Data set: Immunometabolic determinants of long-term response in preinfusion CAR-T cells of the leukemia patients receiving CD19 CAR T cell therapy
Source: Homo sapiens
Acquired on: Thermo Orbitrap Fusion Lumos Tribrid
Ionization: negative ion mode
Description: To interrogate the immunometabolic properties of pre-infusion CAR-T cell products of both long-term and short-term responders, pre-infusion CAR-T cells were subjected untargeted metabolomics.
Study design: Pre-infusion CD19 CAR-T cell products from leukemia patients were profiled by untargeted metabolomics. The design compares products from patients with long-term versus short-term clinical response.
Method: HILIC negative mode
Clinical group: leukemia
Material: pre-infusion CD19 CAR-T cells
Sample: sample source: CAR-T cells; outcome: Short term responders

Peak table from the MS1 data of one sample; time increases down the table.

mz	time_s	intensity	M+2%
367.358	57	8.2e4	-
417.211	57	8.1e4	-
161.046	57	7.6e4	-
77.792	57	7.3e4	-
77.793	57	7.2e4	-
143.035	57	6.4e4	-
97.041	57	5.3e4	-
81.297	57	4.0e4	-
71.999	57	3.8e4	-
195.045	58	3.0e5	-
202.472	58	2.4e5	-
385.046	58	1.8e5	-
498.229	58	1.7e5	-
337.185	58	1.3e5	-
81.972	58	1.3e5	-
386.049	58	1.3e5	-
187.007	58	1.2e5	-
116.930	58	9.9e4	-
667.534	58	9.3e4	-
265.636	58	8.8e4	-
247.110	58	8.3e4	-
361.260	58	7.7e4	-
135.971	58	7.3e4	-
641.573	58	5.7e4	-
185.046	58	4.0e4	-
80.974	58	2.9e5	-
118.927	58	2.9e5	-
253.217	58	2.2e5	-
295.137	58	2.0e5	-
251.095	58	1.4e5	-
277.217	58	1.2e5	-
118.933	58	1.0e5	-
161.011	58	7.0e4	-
173.046	58	6.9e4	-
210.999	58	6.6e4	-
150.042	58	4.4e4	-
288.076	59	2.9e5	-
291.200	59	2.5e5	-
126.020	59	2.1e5	-
184.938	59	1.2e5	-
413.197	59	8.8e4	-
361.002	59	5.1e4	-
429.195	59	1.5e5	-
653.303	59	1.3e5	-
388.021	59	1.2e5	-
152.035	59	1.0e5	-
227.201	59	9.7e4	-
449.174	59	8.4e4	-
228.980	59	6.7e4	-
168.030	59	6.2e4	-
149.010	59	5.5e4	-
185.046	59	4.8e4	-
166.041	59	4.7e4	-
433.317	60	2.7e5	-
174.934	60	1.4e5	-
144.960	60	1.3e5	-
126.905	60	1.3e5	-
239.129	60	9.8e4	-
194.907	60	9.3e4	-
341.179	60	5.6e4	-
127.004	60	3.2e4	-
421.155	61	2.1e5	-
160.938	61	2.1e5	-
92.025	61	1.3e5	-
295.228	61	1.1e5	-
202.037	61	1.1e5	-
196.025	61	9.8e4	-
151.040	61	8.1e4	-
319.229	61	7.9e4	-
82.030	61	7.3e4	-
195.139	61	6.9e4	-
157.123	61	5.0e4	-
325.275	61	3.6e4	-
309.171	61	2.7e5	-
220.147	61	2.6e5	-
213.149	61	2.3e5	-
243.160	61	2.2e5	-
98.025	61	2.2e5	-
313.238	61	1.8e5	-
99.045	61	1.6e5	-
285.207	61	1.6e5	-
185.118	61	1.6e5	-
144.046	61	1.5e5	-
224.028	61	1.5e5	-
155.071	61	1.5e5	-
235.121	61	1.5e5	-
355.168	61	1.5e5	-
185.082	61	1.4e5	-
199.098	61	1.4e5	-
215.092	61	1.4e5	-
199.135	61	1.4e5	-
211.134	61	1.3e5	-
283.191	61	1.2e5	-
241.144	61	1.2e5	-
257.139	61	1.1e5	-
243.124	61	1.0e5	-
225.007	61	1.0e5	-
257.176	61	1.0e5	-
211.098	61	9.2e4	-
225.025	61	9.2e4	-
253.144	61	8.8e4	-
352.213	61	8.6e4	-
311.223	61	8.5e4	-
270.207	61	8.5e4	-
241.181	61	8.3e4	-
187.098	61	8.3e4	-
255.197	61	8.3e4	-
404.015	61	8.2e4	-
227.128	61	8.2e4	-
227.092	61	8.0e4	-
243.196	61	7.9e4	-
169.087	61	7.9e4	-
227.165	61	7.5e4	-
229.181	61	7.4e4	-
183.103	61	7.4e4	-
315.145	61	7.4e4	-
215.165	61	7.2e4	-
209.155	61	7.1e4	-
159.103	61	7.0e4	-
341.270	61	6.6e4	-
213.113	61	6.5e4	-
285.134	61	6.1e4	-
197.119	61	5.9e4	-
299.026	61	5.8e4	-
273.098	61	5.7e4	-
143.046	61	5.3e4	-
197.082	61	5.3e4	-
139.040	61	5.2e4	-
283.155	61	5.2e4	-
150.002	61	4.8e4	-
97.029	61	4.4e4	-
125.036	61	4.4e4	-
153.056	61	4.2e4	-
167.071	61	4.0e4	-
199.171	61	3.9e4	-
165.056	61	3.8e4	-
195.103	61	3.7e4	-
148.907	61	3.7e4	-
179.071	61	3.3e4	-
139.077	61	3.2e4	-
163.040	61	3.1e4	-
143.071	62	3.1e5	-
201.959	62	2.6e5	-
157.087	62	2.3e5	-
234.976	62	2.2e5	-
747.519	62	2.1e5	-
748.527	62	2.1e5	-
491.359	62	1.9e5	-
291.989	62	1.8e5	-
267.090	62	1.6e5	-
241.108	62	1.6e5	-
213.055	62	1.4e5	-
229.144	62	1.3e5	-
214.145	62	1.2e5	-
173.118	62	1.2e5	-
273.134	62	1.2e5	-
746.514	62	1.2e5	-
269.131	62	1.2e5	-
171.066	62	1.1e5	-
113.061	62	9.9e4	-
239.032	62	9.7e4	-
433.333	62	9.4e4	-
259.119	62	8.4e4	-
187.134	62	8.1e4	-
97.066	62	7.9e4	-
474.964	62	7.7e4	-
215.129	62	7.5e4	-
329.161	62	7.4e4	-
773.534	62	7.3e4	-
201.114	62	7.2e4	-
201.077	62	6.9e4	-
111.045	62	6.7e4	-
236.971	62	6.6e4	-
257.103	62	6.3e4	-
255.088	62	6.1e4	-
127.077	62	5.5e4	-
87.045	62	5.4e4	-
275.150	62	5.1e4	-
141.056	62	5.1e4	-
153.092	62	4.9e4	-
149.061	62	4.6e4	-
473.364	62	4.6e4	-
125.024	62	4.1e4	-
351.111	62	3.3e4	-
181.087	62	3.3e4	-
790.561	62	3.1e5	-
341.966	62	2.9e5	-
265.075	62	2.1e5	-
722.514	62	1.6e5	-
100.004	63	3.1e5	-
131.071	63	7.5e4	-
145.087	63	6.0e4	-
171.078	63	6.0e4	-
94.995	63	4.1e4	-
149.024	63	7.5e4	-
708.446	63	6.1e4	-
112.040	63	4.9e4	-
123.056	63	3.0e4	-
142.944	64	1.8e5	-
154.099	64	1.4e5	-
153.869	64	9.2e4	-
432.953	64	5.8e4	-
155.866	64	5.4e4	-
761.582	65	1.2e5	-
348.974	65	6.6e4	-
759.567	65	3.6e4	-
359.925	65	2.8e4	-
110.036	66	3.1e4	-
202.052	66	7.1e4	-
194.989	66	3.5e4	-
263.950	67	2.5e5	-
136.892	67	2.1e5	-
135.895	67	7.8e4	-
201.860	67	3.9e4	-
429.195	67	3.4e4	-
664.420	67	2.8e4	-
92.975	67	3.0e5	-
95.025	67	2.0e5	-
200.860	67	1.1e5	-
124.040	67	5.3e4	-
94.030	67	4.0e4	-
127.004	67	3.6e4	-
297.959	67	3.1e4	-
155.035	67	3.1e4	-
288.001	68	7.1e4	-
288.975	68	4.8e4	-
202.061	68	2.5e5	-
268.963	68	1.1e5	-
244.976	68	1.0e5	-
265.947	68	8.8e4	-
230.869	68	5.5e4	-
156.991	68	3.5e4	-
102.938	68	3.2e4	-
74.025	68	2.9e4	-
289.087	69	1.3e5	-
212.911	69	8.6e4	-
312.823	69	7.9e4	-
425.124	69	6.2e4	-
72.009	69	3.3e4	-
163.025	69	3.3e4	-
167.036	69	2.9e4	-
105.038	69	2.8e4	-
582.378	69	9.5e4	-
242.103	69	8.4e4	-
224.093	69	5.0e4	-
398.124	69	4.7e4	-
130.051	69	3.4e4	-
198.991	69	3.2e4	-
150.056	69	2.8e4	-
116.921	70	2.0e5	-
136.991	70	9.5e4	-
197.093	70	9.4e4	-
285.888	70	5.4e4	-
144.067	70	5.0e4	-
464.315	70	4.5e4	-
305.987	70	4.3e4	-
126.056	70	4.3e4	-
243.006	70	4.0e4	-
268.130	70	3.8e4	-
144.030	70	3.4e4	-
508.340	70	3.3e4	-
98.939	70	2.0e5	-
102.932	70	1.3e5	-
288.009	70	1.0e5	-
248.080	70	7.3e4	-
156.001	70	6.7e4	-
108.996	70	6.6e4	-
236.953	70	6.4e4	-
120.017	70	6.3e4	-
323.961	70	6.2e4	-
297.134	70	6.1e4	-
150.042	70	5.8e4	-
195.906	70	5.3e4	-
82.041	70	4.5e4	-
88.015	70	4.2e4	-
154.026	70	3.8e4	-
259.999	70	3.7e4	-
554.346	70	3.6e4	-
310.141	70	3.3e4	-
254.961	70	3.2e4	-
157.062	70	3.0e4	-
128.950	71	1.6e5	-
169.017	71	1.5e5	-
113.926	71	1.0e5	-
133.924	71	9.2e4	-
257.947	71	5.6e4	-
172.062	71	4.9e4	-
174.955	71	4.8e4	-
204.972	71	3.9e4	-
275.036	71	3.7e4	-
97.931	71	3.5e4	-
215.103	71	3.5e4	-
152.986	71	3.4e4	-
241.072	71	3.1e4	-
139.938	72	2.7e5	-
174.934	72	1.3e5	-
221.031	72	1.1e5	-
112.989	72	9.9e4	-
76.970	72	9.1e4	-
246.940	72	7.7e4	-
197.061	72	6.0e4	-
186.974	72	5.7e4	-
270.977	72	5.2e4	-
295.085	72	3.5e4	-
234.922	72	1.1e5	-
202.048	72	8.2e4	-
173.957	72	6.4e4	-
314.928	72	5.0e4	-
137.028	72	3.5e4	-
246.113	72	3.3e4	-
169.051	72	3.2e4	-
130.947	72	3.0e4	-
157.026	72	2.9e4	-
292.946	73	1.1e5	-
287.979	73	8.9e4	-
257.961	73	7.2e4	-
293.003	73	3.7e4	-
135.950	73	6.8e4	-
258.958	73	5.6e4	-
80.974	73	5.2e4	-
233.924	74	1.3e5	-
197.994	74	4.4e4	-
202.109	74	3.5e4	-
116.934	74	2.3e5	-
84.951	74	1.1e5	-
113.994	74	8.4e4	-
173.004	74	4.7e4	-
208.935	74	4.0e4	-
155.010	74	3.6e4	-
293.891	74	3.3e4	-
82.954	75	3.0e5	-
292.891	75	2.0e5	-
310.902	75	1.0e5	-
116.010	75	7.3e4	-
280.997	75	6.6e4	-
316.982	75	5.6e4	-
334.939	75	5.2e4	-
88.015	75	3.6e4	-
294.888	75	2.9e4	-
112.990	76	1.4e5	-
112.989	76	1.3e5	-
202.475	76	8.9e4	-
116.932	76	8.0e4	-
409.108	77	2.9e4	-
99.020	77	1.9e5	-
113.994	77	7.9e4	-
124.991	77	2.8e4	-
114.934	78	2.7e5	-
116.924	78	4.0e4	-
115.040	80	3.0e5	-
111.020	80	2.1e5	-
158.945	80	4.7e4	-
199.008	80	1.8e5	-
207.012	80	1.4e5	-
116.010	80	7.6e4	-
118.933	80	5.7e4	-
160.911	81	1.5e5	-
158.912	81	1.5e5	-
93.009	81	2.1e5	-
118.927	81	1.7e5	-
98.949	81	5.5e4	-
112.989	82	1.7e5	-
113.994	82	9.9e4	-
118.005	82	7.0e4	-
125.929	82	5.7e4	-
158.945	82	5.0e4	-
94.005	82	3.4e4	-
213.055	83	2.7e5	-
202.055	83	9.9e4	-
153.982	84	7.4e4	-
88.015	84	3.4e4	-
180.034	85	2.8e4	-
127.040	85	1.1e5	-
83.050	86	4.2e4	-
236.105	86	2.2e5	-
221.155	86	1.6e5	-
116.010	86	6.8e4	-
356.171	86	6.0e4	-
220.147	86	5.3e4	-
72.993	87	3.0e5	-
83.025	88	2.9e5	-
93.009	88	2.5e5	-
113.994	88	1.2e5	-
231.943	89	3.0e4	-
111.020	89	2.2e5	-
216.854	89	7.1e4	-
116.010	89	6.2e4	-
115.040	90	3.1e5	-
112.990	90	1.4e5	-
201.682	90	4.9e4	-
202.050	90	7.4e4	-
85.007	90	3.4e4	-
159.919	90	3.3e4	-
202.061	91	2.6e5	-
112.999	91	2.6e5	-
143.991	91	1.1e5	-
162.914	91	5.8e4	-
202.112	91	3.5e4	-
202.055	91	1.2e5	-
297.134	91	5.2e4	-
